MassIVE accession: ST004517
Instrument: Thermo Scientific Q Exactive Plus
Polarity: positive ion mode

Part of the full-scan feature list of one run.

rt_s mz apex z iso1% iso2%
595 429.6046 7.7e5 3 66 -
595 539.6567 7.1e5 - - -
595 470.2284 6.7e5 - - -
595 304.1578 6.7e5 - - -
595 618.3629 5.4e5 2 66 -
595 783.3999 5.0e5 - - -
595 312.2169 4.5e5 - - -
596 841.5229 8.4e5 2 72 -
596 293.1957 6.2e5 1 17 -
596 770.3794 4.5e5 1 42 -
597 620.3660 7.1e5 2 52 -
597 621.3278 4.9e5 1 38 -
598 551.3355 1.7e6 3 83 -
598 545.6600 1.6e6 3 86 -
598 539.9854 1.2e6 3 90 -
598 546.9949 9.2e5 3 77 -
598 243.1106 5.9e5 - - -
598 554.3320 6.3e5 - - -
599 863.5359 8.6e5 2 78 -
599 423.7585 6.9e5 2 49 -
599 424.0095 6.4e5 - - -
599 548.6562 4.8e5 3 74 -
599 440.7853 4.7e5 2 42 -
599 432.2714 4.5e5 - - -
600 657.4023 2.1e6 2 62 -
600 444.2798 1.8e6 3 70 -
600 387.2172 1.5e6 2 33 -
600 648.8893 8.8e5 2 66 -
600 476.2121 7.1e5 1 22 -
600 407.2793 6.8e5 1 23 -
600 438.6044 6.6e5 3 61 -
600 428.0155 6.6e5 2 53 -
600 428.2664 6.5e5 - - -
600 378.7040 5.6e5 2 37 -
600 640.3756 5.5e5 2 50 -
600 432.5228 4.6e5 - - -
601 571.6865 3.9e6 3 94 -
602 431.2434 3.9e6 2 43 -
602 844.4524 2.5e6 1 45 12
602 422.7301 1.8e6 2 42 -
602 566.0112 1.7e6 3 78 -
602 560.3357 1.5e6 3 87 -
602 414.2167 1.1e6 2 44 -
602 554.6614 1.1e6 3 91 -
602 642.3790 5.7e5 2 62 -
602 244.1185 1.1e6 - - -
602 561.6702 8.9e5 3 82 -
602 254.1586 7.2e5 - - -
602 569.0076 4.9e5 - - -
603 579.3510 3.5e6 3 88 -
603 451.7918 1.5e6 2 40 -
603 452.0425 1.4e6 - - -
603 439.0219 1.3e6 2 51 -
603 434.7654 1.1e6 2 48 -
603 439.2728 1.1e6 - - -
603 435.0161 1.1e6 - - -
603 443.2786 9.2e5 2 45 -
603 885.5491 8.4e5 2 92 -
603 443.5294 7.7e5 - - -
603 447.7859 6.9e5 - - -
603 447.5351 6.3e5 2 51 -
604 458.9552 2.4e6 3 60 -
604 546.2724 1.1e6 1 29 -
604 470.2282 7.3e5 1 26 -
604 453.2801 7.3e5 3 68 -
604 563.2995 6.4e5 1 29 -
605 586.3619 4.0e6 3 75 -
605 384.2953 2.0e6 1 19 -
605 580.6865 1.7e6 3 77 -
605 679.4154 1.3e6 2 67 -
605 367.2689 1.2e6 1 21 -
605 670.9023 5.7e5 2 66 -
606 575.0109 1.4e6 3 90 -
606 569.3363 1.2e6 3 81 -
606 599.7016 4.2e6 3 87 -
606 594.0262 3.2e6 3 93 -
606 445.7716 1.7e6 2 43 -
606 450.0283 1.6e6 2 57 -
606 450.2792 1.6e6 - - -
606 454.2846 1.6e6 2 48 -
606 458.5415 1.4e6 2 39 -
606 446.0226 1.3e6 - - -
606 576.3455 7.9e5 3 93 -
606 463.5504 5.8e5 - - -
606 392.2037 4.7e5 2 48 -
607 462.7980 3.5e6 2 44 -
607 463.0489 3.3e6 - - -
607 444.7433 2.9e6 2 40 -
607 409.2304 1.7e6 2 38 -
607 436.2299 1.6e6 2 41 -
607 454.5357 1.5e6 1 32 -
607 458.7923 1.3e6 - - -
607 400.7172 7.5e5 2 42 -
607 907.5621 5.1e5 2 83 -
607 664.3921 4.7e5 2 60 -
608 391.2839 2.6e6 1 27 -
608 355.2629 2.1e6 1 25 -
608 595.3619 1.5e6 3 81 -
608 888.4787 1.4e6 1 43 14
609 601.0372 4.0e6 3 78 -
